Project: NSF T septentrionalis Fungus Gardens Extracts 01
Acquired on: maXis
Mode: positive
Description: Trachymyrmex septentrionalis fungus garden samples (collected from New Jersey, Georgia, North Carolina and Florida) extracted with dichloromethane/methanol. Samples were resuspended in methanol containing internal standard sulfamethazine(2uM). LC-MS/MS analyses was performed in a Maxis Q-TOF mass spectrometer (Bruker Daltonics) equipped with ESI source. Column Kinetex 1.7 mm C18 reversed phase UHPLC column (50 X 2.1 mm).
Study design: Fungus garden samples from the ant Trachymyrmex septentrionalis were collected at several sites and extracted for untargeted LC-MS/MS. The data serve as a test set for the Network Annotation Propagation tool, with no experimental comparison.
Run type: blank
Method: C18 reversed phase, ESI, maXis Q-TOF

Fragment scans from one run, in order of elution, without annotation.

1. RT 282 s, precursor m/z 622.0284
M/Z|Height
622.0269|100
570.7186|11
563.1931|8
551.8870|10
540.0027|24
531.1754|5
511.0279|5
492.8923|4
482.7111|5
472.8777|7
456.0028|13
443.0927|6
436.4407|7
421.9788|6
413.9795|12
398.9445|6
397.1973|6
361.2212|11
354.9418|9
351.9555|8
349.9898|11
339.0821|11
322.9045|12
316.8624|7
310.7889|5
296.9355|5
258.9116|6
250.1736|9

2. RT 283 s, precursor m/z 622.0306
M/Z|Height
622.0345|100
601.8737|12
558.0222|17
552.9984|12
541.0117|9
540.0479|12
529.1953|10
490.8628|11
485.2284|9
477.9585|24
444.9248|17
442.2635|12
440.9623|12
435.4785|13
432.8797|20
430.8639|15
427.8074|18
408.0785|12
389.2043|12
388.9103|10
354.8862|20
314.9237|11
300.9491|16
295.1465|10
274.9730|12
269.9292|10
248.7734|14
222.1229|12

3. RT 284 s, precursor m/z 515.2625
M/Z|Height
515.2571|100
490.2270|6
455.0811|7
447.5202|5
447.3187|7
437.8424|12
437.1906|11
426.7682|10
426.0850|12
422.9825|4
418.8790|10
373.0265|8
365.9727|10
364.9269|9
359.2541|12
347.9544|11
346.9348|19
339.0222|9
324.0698|12
319.9673|19
314.8992|11
312.9679|12
300.9349|12
220.9035|16

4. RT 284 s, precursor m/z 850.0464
M/Z|Height
826.9877|5
810.0043|6
809.0099|6
808.0027|100
776.0305|14
745.4755|8
743.2052|5
684.8616|14
677.9322|9
673.1057|7
645.7170|4
634.0453|10
630.9837|5
630.9094|5
609.0472|5
600.7638|15
559.0160|11
558.0563|12
556.8545|13
502.7914|10
490.8436|4
489.8892|6
473.2641|6

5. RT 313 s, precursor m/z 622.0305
M/Z|Height
622.0333|100
609.9518|7
539.9985|8
521.0512|6
516.9742|7
511.1415|10
497.0583|6
497.0099|6
490.9956|4
485.1966|5
475.9975|15
437.8353|6
434.1476|8
419.0686|4
418.9081|15
408.7227|8
376.0581|4
372.9034|4
359.1296|6
350.9475|5
339.2094|10
334.9058|12
332.0039|3
307.2006|7
280.9317|9
264.9480|11

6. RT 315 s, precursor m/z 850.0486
M/Z|Height
829.0525|7
825.8237|7
808.9998|8
808.0010|100
807.9375|8
796.9777|9
782.8395|11
678.2407|8
672.1271|11
663.6211|9
655.9194|10
641.7210|11
628.6804|7
609.0986|9
571.8745|8
569.9702|10
561.0365|9
534.7081|9
530.0017|11
528.9254|8
526.7765|11
485.0191|10
480.0731|8
441.0236|10
424.6674|9
365.2424|9
288.0916|8
245.0600|14

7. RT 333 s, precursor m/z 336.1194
M/Z|Height
336.1176|100
332.9738|4
321.2097|3
318.9404|6
308.0900|20
288.9974|5
287.1203|4
281.1881|6
275.1522|4
270.1757|3
257.2677|5
256.8782|7
246.9022|7
239.1047|6
235.0971|6
224.1254|6
206.0478|5

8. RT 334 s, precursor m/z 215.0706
M/Z|Height
184.1076|87
180.0791|100

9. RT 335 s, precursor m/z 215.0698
M/Z|Height
213.1442|48
212.1038|59
194.9694|40
184.1098|100

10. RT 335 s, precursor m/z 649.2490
M/Z|Height
574.1957|9
552.9395|11
544.9501|9
537.1578|10
530.8005|9
518.0222|11
478.9920|10
476.8081|9
453.8414|9
453.7659|8
438.0378|9
424.0850|8
405.9008|10
386.7822|9
386.4330|9
373.0573|13
361.0554|9
354.9716|9
342.9614|12
338.8675|13
337.1223|19
336.8656|12
336.1219|100
320.9305|12
314.1808|13
309.0905|9
308.0824|12
296.1772|11

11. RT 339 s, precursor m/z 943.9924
M/Z|Height
943.9882|100
926.9233|9
908.6740|12
863.7119|11
862.9159|8
847.4203|10
827.8516|9
825.7199|8
764.8761|9
746.9435|10
700.8922|9
688.5887|9
682.6340|15
674.9763|8
667.9456|10
663.0043|9
662.6192|8
628.3960|14
608.7881|13
587.8484|8
585.2211|14
545.1134|9
508.0034|11
489.1198|9
451.4807|12
356.9194|12
244.0952|10
239.1559|9

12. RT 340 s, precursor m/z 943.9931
M/Z|Height
944.0003|100
870.9704|11
840.2354|16
806.7902|13
799.9843|12
767.9529|12
743.0024|10
723.0707|10
720.9987|10
720.0280|11
713.5681|11
616.3262|14
604.6216|11
600.3854|13
597.4608|11
521.8597|12
514.1581|11
471.0255|11
420.0530|13
419.0354|21
374.2344|11
362.8830|13
325.1963|16
312.8647|15
309.9296|16
280.9784|15
280.8779|12
189.0119|14

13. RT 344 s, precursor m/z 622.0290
M/Z|Height
622.0331|100
585.9465|5
585.3503|9
561.3757|7
540.0242|17
524.8491|9
512.8857|13
507.3991|11
506.7574|7
496.8411|5
494.8127|6
486.1701|10
482.7588|5
478.8608|9
473.2465|4
465.3486|16
462.9899|8
461.1204|16
455.8197|7
425.0701|11
388.9598|5
381.0225|14
368.8591|11
348.8098|12
343.0385|8
330.9422|7
326.1234|9
207.0555|13

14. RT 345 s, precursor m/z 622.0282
M/Z|Height
622.0252|100
620.4130|15
605.0945|11
579.0028|14
569.7116|7
562.8453|13
550.0014|14
540.0109|30
536.8659|8
497.7862|12
490.9115|7
477.9983|7
470.5553|8
452.0236|14
451.8725|7
450.1234|8
448.3232|7
447.0685|16
444.8541|20
432.8932|7
422.6784|5
395.9675|13
387.0398|16
358.7471|9
293.0553|10
240.9634|13
207.9825|8
200.1081|11

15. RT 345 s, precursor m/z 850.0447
M/Z|Height
816.2077|13
809.0703|24
808.9988|18
808.0120|100
774.9523|12
761.9019|11
750.1613|14
718.6934|14
675.9982|12
666.7219|12
651.3669|23
622.0161|12
608.7590|11
605.5831|11
600.4979|15
551.4827|11
548.9281|17
530.0129|21
505.2234|13
406.1558|14
394.9796|23
377.0302|11
370.9457|22
368.8435|17
347.9299|20
277.2191|13
248.0887|12
225.1252|15

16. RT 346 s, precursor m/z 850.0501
M/Z|Height
811.0010|8
809.0131|16
807.9994|100
791.1857|9
785.0037|8
772.9658|10
722.9467|6
720.0024|9
695.1001|10
689.8878|6
689.8019|13
678.1102|8
664.9852|7
644.8224|8
624.8342|13
602.7754|8
583.8525|6
550.8812|10
541.4100|8
534.9979|7
522.9379|10
516.1826|7
440.2058|11
419.8965|21
318.0491|7
301.2101|6
293.2032|11
282.1059|9

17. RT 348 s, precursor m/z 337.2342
M/Z|Height
337.2324|100
319.2018|5
300.0325|7
257.2708|7
256.2632|17
234.0520|6
226.0466|6
225.1085|9
211.9713|4
204.9305|10

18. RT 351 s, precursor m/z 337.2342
M/Z|Height
337.2348|100
324.1997|6
280.9800|8
275.9597|7
274.0909|6
256.2717|11
227.9533|6
224.1282|8
208.0687|12
185.1522|6
178.1223|8

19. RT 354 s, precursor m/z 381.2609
M/Z|Height
381.2612|100
366.3015|17
344.1364|6
339.2350|9
334.0175|12
324.0665|10
323.0607|8
320.8665|7
317.0873|5
307.0996|10
302.0007|8
295.1280|11
283.9762|14
281.9956|7
278.9661|8
265.0116|7
257.0773|7
232.9868|8
228.9102|7
220.0997|9
214.0710|11
184.8307|12
173.0754|10

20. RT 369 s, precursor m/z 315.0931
M/Z|Height
313.2287|11
301.0661|6
300.0556|23
299.0589|36
288.0755|11
285.0285|7
283.0301|6
282.0837|11
281.0501|13
274.9716|7
271.2020|6
266.0193|7
265.0229|12
245.0364|9
227.0443|30
227.0181|15
226.0419|9
225.0443|100
223.0634|14
209.0422|7
208.0360|7
207.0331|48
196.9748|6
177.9905|11

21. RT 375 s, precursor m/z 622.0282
M/Z|Height
622.0251|100
563.0315|9
559.0700|12
558.0004|11
551.1550|11
547.0068|7
540.9697|10
540.0037|25
530.9695|7
529.1384|7
527.0274|8
525.7978|6
519.9969|11
461.8560|9
451.0427|14
441.9374|7
437.9165|11
426.9896|19
424.8510|11
399.2531|7
384.7424|7
375.8696|11
372.9251|9
371.0573|10
344.7411|9
337.0297|10
268.8164|15
209.0992|15

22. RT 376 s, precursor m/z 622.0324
M/Z|Height
622.0295|100
608.8776|10
583.1693|9
579.0032|11
577.1752|17
540.0041|28
518.1891|11
515.1909|10
507.4828|13
490.1029|12
455.9972|10
442.9315|11
419.1519|12
413.9746|9
394.7873|11
388.8479|15
373.0870|18
358.9613|8
357.0809|13
342.8398|12
331.0049|8
326.9344|12
303.9055|11
269.0099|11
257.8876|10
249.1952|14
219.0554|12
177.0132|14

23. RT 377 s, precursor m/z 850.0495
M/Z|Height
825.8182|11
809.9997|9
808.0025|100
805.9139|8
754.8926|15
716.1714|10
708.9154|9
704.5264|9
699.9122|11
646.1029|9
596.9514|15
593.1092|12
578.2698|13
555.7668|10
504.8883|15
502.8437|16
492.6784|14
472.1231|10
469.2581|14
425.2347|18
422.9129|13
413.2642|10
396.9763|13
349.1599|8
334.0026|15
312.9791|12
306.9707|14
292.9620|16

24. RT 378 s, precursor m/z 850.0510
M/Z|Height
810.0150|13
808.0002|100
766.9800|9
757.0163|6
756.8403|8
706.7279|6
699.7012|8
688.3267|8
681.0170|11
672.8370|9
651.1655|6
647.0103|9
623.0524|10
620.5289|8
575.5078|11
562.3088|7
534.9175|7
470.1516|7
453.1805|7
442.7204|8
403.9677|10
399.9092|7
352.8796|7
348.2312|15
344.8933|7
337.1096|7
306.9778|11
257.0081|8

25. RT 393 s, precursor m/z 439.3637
M/Z|Height
439.3666|100
437.3425|14
422.3517|17
421.3476|12
405.3210|13
402.3327|15
401.1765|14
392.3109|12
385.3110|18
382.3231|14
381.3118|23
380.3219|25
376.3192|18
368.9093|12
367.3102|21
330.8279|15
324.7470|12
307.1691|12
277.2145|12
272.8325|14
265.2504|12
265.1590|15
258.8931|14
251.2180|16
243.2122|12
241.0375|13
210.1899|22
175.1183|13

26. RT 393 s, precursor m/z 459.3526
M/Z|Height
459.3548|100
441.2741|5
437.0332|8
433.0057|5
405.2725|7
388.7031|8
364.9663|8
361.0521|8
299.1162|9
290.8961|9
277.0225|11
264.0256|7
219.1761|14
180.0724|7

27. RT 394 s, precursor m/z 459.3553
M/Z|Height
459.3565|100
457.3438|5
424.8359|7
386.9716|7
370.8489|15
367.2145|8
357.8475|12
356.7772|5
347.2122|17
347.0440|9
323.3052|6
312.9956|7
308.8784|12
289.1659|14
287.8826|9
232.9185|5
221.1921|14
217.0955|9

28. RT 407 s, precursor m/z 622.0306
M/Z|Height
622.0253|100
620.3177|18
619.4214|13
564.1014|7
540.9928|11
540.0012|12
525.0026|7
475.9836|24
472.9919|18
469.0761|14
458.9984|10
446.8571|10
426.7730|7
415.9770|16
402.7772|13
394.0735|14
384.4055|14
327.1183|10
248.9683|8
211.1819|12
196.0635|11

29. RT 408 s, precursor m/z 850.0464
M/Z|Height
809.0059|33
808.1766|17
808.0060|100
804.9944|17
720.2260|11
715.0127|10
710.3346|18
696.0632|14
673.7097|10
653.3661|29
636.3882|14
614.6693|14
609.0612|12
607.0131|12
591.0912|9
568.2974|14
488.2278|12
485.3045|10
481.0590|15
471.3017|10
449.7301|10
447.0748|12
432.8613|20
419.1257|12
398.2544|14
359.9972|17
296.1916|13
220.8824|15

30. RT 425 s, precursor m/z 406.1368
M/Z|Height
384.2280|4
376.1505|6
338.8926|5
331.2103|6
315.1336|6
301.0557|13
300.0647|16
299.0602|38
283.0361|11
282.1651|5
282.0463|4
281.0493|16
270.9774|4
235.0030|6
233.1487|4
228.0196|4
227.0236|13
226.0473|12
225.8833|5
225.0434|100
224.0724|4
223.0615|21
208.0356|4
207.0333|6

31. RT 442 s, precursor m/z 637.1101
M/Z|Height
637.1046|100
635.4053|10
611.3172|11
585.1297|9
579.2092|14
554.9480|11
523.9057|9
509.7358|11
496.8672|10
495.3646|12
459.8119|11
449.6936|12
417.0320|16
409.3269|12
387.8849|16
376.8598|13
362.7936|16
357.1313|10
357.0700|16
355.0558|8
349.2108|11
319.2273|10
310.9081|10
285.0151|13
265.9240|17
253.0032|17
215.0844|17
184.0645|9

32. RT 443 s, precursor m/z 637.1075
M/Z|Height
637.1089|100
635.4205|10
577.1193|9
568.1645|7
566.9920|7
553.3185|5
524.7723|5
519.3102|5
503.1751|7
501.1764|6
489.0799|7
479.0480|7
473.0062|7
469.2895|6
419.0382|4
410.8928|4
368.2929|8
358.0512|8
344.9850|9
340.8037|6
318.9258|9
313.2706|6
234.0143|7
226.8685|3
194.1188|8

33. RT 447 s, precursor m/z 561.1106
M/Z|Height
561.1109|100
547.0829|8
545.1082|8
503.1177|6
490.6854|7
478.3069|10
469.2773|10
449.1479|5
438.9862|8
438.1414|4
426.6772|8
397.1714|7
376.3170|12
355.0695|8
340.7114|9
337.1252|8
281.0466|9
268.0007|7
263.1657|14
249.1851|13
224.0656|11

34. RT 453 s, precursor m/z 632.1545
M/Z|Height
490.0786|11
457.2214|18
440.2293|10
415.0280|22
400.9859|10
399.0641|10
398.9704|13
376.3114|26
371.1000|11
362.9854|13
361.0216|22
359.0239|100
357.3256|12
357.0443|11
356.0678|18
355.0707|32
345.9898|12
344.9859|29
342.0332|11
341.0219|29
311.2604|12
301.0579|9
299.0742|19
285.0089|30
270.9782|11
266.9945|13
225.0393|12
223.0603|37

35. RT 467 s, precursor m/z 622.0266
M/Z|Height
622.0268|100
604.1673|8
551.1492|15
540.0150|21
526.0104|11
521.8633|8
518.3223|14
486.8486|8
462.0013|12
452.8708|15
447.2720|10
437.7742|9
437.3046|16
401.2293|17
399.6678|11
395.9645|13
369.2311|10
368.7466|12
351.9929|13
346.1912|8
341.2080|12
337.1047|16
305.2435|20
304.2226|10
229.1065|11
219.1360|20
216.1757|17
178.9896|9

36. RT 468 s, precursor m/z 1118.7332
M/Z|Height
982.4177|11
957.5893|12
937.0529|11
918.5621|11
891.8676|11
885.9532|13
875.2152|12
816.1109|13
812.5360|18
795.3417|11
770.6088|11
740.4647|13
697.6519|65
696.6478|100
683.6448|15
680.6483|15
679.6270|12
626.6458|12
604.3373|15
583.0494|16
455.1631|11
445.0669|14
414.3859|10
381.2973|12
373.0173|10
311.2504|10
299.2724|11
177.0146|14

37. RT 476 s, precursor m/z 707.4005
M/Z|Height
707.4016|100
692.5275|7
670.4809|11
647.3693|7
581.3632|11
567.2285|6
563.4996|15
549.0031|9
507.2792|10
502.3255|9
498.3235|9
495.0818|8
468.9400|7
462.9508|9
421.0042|7
416.0308|9
411.3733|9
398.8019|7
377.3187|13
355.0674|10
337.1070|7
325.1343|13
299.0548|10
283.2799|8
282.2872|12
282.0451|11
259.1748|9
258.8577|14

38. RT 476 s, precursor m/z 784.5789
M/Z|Height
739.0171|10
735.5078|10
705.4308|14
686.6185|12
645.3538|10
631.2593|11
624.1859|10
619.2556|15
605.9852|16
604.5385|9
603.5359|11
599.5063|11
559.4663|10
552.5132|12
491.8264|14
490.6595|12
417.0284|10
414.2697|9
357.0119|16
356.0659|11
313.2610|10
277.1301|11
244.1688|16
239.1207|9
225.0634|10
207.9924|12
184.0730|100
178.0971|15

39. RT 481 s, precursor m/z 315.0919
M/Z|Height
301.0617|20
300.0616|42
299.0601|68
286.0400|7
285.0219|26
284.0298|45
283.0292|100
282.0476|5
281.0544|15
275.1437|5
269.9741|5
268.9933|19
268.0041|19
266.9987|63
266.0201|13
265.0199|59
249.9933|12
248.9883|32
247.0135|8
245.0338|5
229.0006|9
227.0208|27
226.0471|5
225.0416|56
213.0022|7
210.9916|5
209.0131|11
191.0019|8

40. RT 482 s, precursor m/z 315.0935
M/Z|Height
301.0602|5
300.0591|17
299.0608|38
296.2303|4
286.0228|5
285.0289|17
284.0321|14
283.0289|100
282.0529|10
281.0498|11
269.9982|6
268.9934|13
268.2597|3
268.0020|6
266.9975|47
266.0177|14
265.0182|39
252.1027|4
249.9887|3
248.9901|19
229.0078|4
227.0189|10
226.0406|6
225.0412|42
223.0230|5
210.9841|4
209.0105|12
207.0305|4

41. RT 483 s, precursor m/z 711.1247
M/Z|Height
711.1242|100
709.3354|4
709.1359|7
691.5859|7
665.3298|5
638.3556|6
621.2513|4
600.4307|6
588.0781|7
573.4960|6
573.2346|6
549.4805|5
482.9767|4
476.0034|5
430.9552|5
417.0341|14
416.0517|6
411.2670|7
373.2694|7
346.9691|6
332.8841|6
308.7661|5
267.9922|5
264.8966|4
256.8330|7
219.0032|6
189.1515|7
183.1154|6

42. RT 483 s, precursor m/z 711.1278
M/Z|Height
711.1279|100
613.4842|5
612.5171|6
607.3615|4
591.5587|6
517.3157|4
511.0268|4
493.1211|4
428.1099|6
420.8359|4
416.0420|5
397.3845|6
394.9616|4
380.3658|5
376.2738|4
365.9738|4
356.0829|7
345.9787|6
338.8708|4
328.9841|4
323.2701|4
301.0558|6
291.9657|7
287.0079|12
271.0167|5
228.0227|4
223.0645|6
202.0387|5

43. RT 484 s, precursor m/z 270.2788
M/Z|Height
270.2768|100

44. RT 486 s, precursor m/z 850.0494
M/Z|Height
850.0475|15
847.6124|17
808.9880|12
807.9990|100
794.4786|11
792.4746|11
759.4449|10
748.5479|9
734.5036|10
724.5258|16
651.1972|10
630.0686|11
617.4778|9
606.5405|12
599.5394|11
599.4886|11
595.3892|9
500.7041|20
492.3398|11
489.2090|11
449.2913|14
427.8981|12
412.8829|10
387.2027|12
385.6622|11
378.2960|9
314.2780|9
274.9780|9

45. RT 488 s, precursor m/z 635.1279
M/Z|Height
635.1275|100
619.2360|7
576.5851|8
571.1989|6
547.1942|7
536.3765|6
523.4775|7
515.2737|10
472.0042|7
449.2852|7
431.0866|6
401.0040|9
374.3272|7
358.0875|13
357.0712|9
326.2192|9
305.0169|6
301.0660|9
299.0565|17
286.0748|8
283.0432|6
277.1929|10
273.1513|6
261.0682|6
245.0877|7
227.0451|9
225.0548|16
183.1145|8

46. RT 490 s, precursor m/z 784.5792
M/Z|Height
781.6191|9
750.5647|12
729.5151|8
727.4151|8
725.0340|8
707.9888|8
622.9407|18
600.4955|8
599.5098|14
538.3503|8
522.3274|9
505.3793|12
502.3887|10
500.3026|8
490.8882|9
485.0597|9
441.2141|8
426.1875|18
415.0239|8
396.9246|12
383.2692|11
358.0900|12
310.2808|11
272.8051|12
194.0513|12
187.1152|13
185.0762|30
184.0746|100

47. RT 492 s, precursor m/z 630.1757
M/Z|Height
561.7382|5
430.0893|6
429.0895|21
375.0850|7
373.0819|13
372.1078|5
371.1037|7
362.0285|4
360.0222|7
359.0228|13
358.0692|5
357.0745|27
356.0647|39
355.0715|100
307.0211|5
304.0232|5
303.0185|9
301.0605|15
300.0612|16
299.0605|52
285.0108|19
283.0331|6
281.0471|18
267.0041|11
227.0378|6
225.0436|16
224.0574|7
223.0635|29

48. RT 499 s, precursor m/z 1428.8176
M/Z|Height
1424.5616|10
1347.8760|11
1300.0298|14
1164.6234|12
1129.4290|14
1102.0038|10
1086.6030|16
1075.2188|11
968.3502|11
950.6193|10
942.6702|30
941.6619|10
924.6647|18
885.6598|11
804.9412|13
736.4457|13
717.1457|15
700.6490|12
684.6166|23
683.6338|40
682.6345|100
603.5002|10
585.2214|10
467.1173|12
417.0553|13
383.2592|19
339.2540|14
261.0603|26

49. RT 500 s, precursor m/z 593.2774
M/Z|Height
593.2833|100
591.4765|5
591.2585|8
590.9869|3
590.2556|4
578.2523|5
576.2461|3
537.5515|5
534.2424|2
533.2649|22
507.3479|3
472.3459|4
461.2537|7
460.2281|5
459.2324|5
453.0486|5
446.2049|4
415.0293|5
403.2855|5
361.2507|4
361.0012|7
329.2008|4
308.7544|3
302.2952|7
301.1284|4
298.9809|6
293.2798|4
179.0736|6

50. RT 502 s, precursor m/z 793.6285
M/Z|Height
791.4826|10
791.1800|10
734.5514|15
701.4844|9
691.0963|10
600.4958|10
517.1830|10
511.9890|10
495.3904|9
483.2064|8
476.7034|9
408.7542|12
407.2794|13
406.3065|16
405.9362|11
405.1500|11
362.3060|18
338.8942|10
310.2578|11
289.0787|13
267.1777|11
266.1649|17
251.1821|22
250.1791|100
249.1717|9
236.1609|31
221.1732|47
184.0724|16

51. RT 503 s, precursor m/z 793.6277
M/Z|Height
754.5975|13
751.0529|10
733.6005|9
700.4288|9
698.4343|11
656.2311|9
612.8057|12
612.4891|8
610.5243|9
581.8390|11
524.4668|10
523.1149|8
505.3657|10
466.3316|10
416.1153|10
409.3875|9
406.3035|7
404.1315|10
308.7546|8
266.1711|20
264.1065|8
256.9506|12
250.9751|15
250.1793|100
236.1562|10
221.1812|10
192.1352|10
179.1218|14
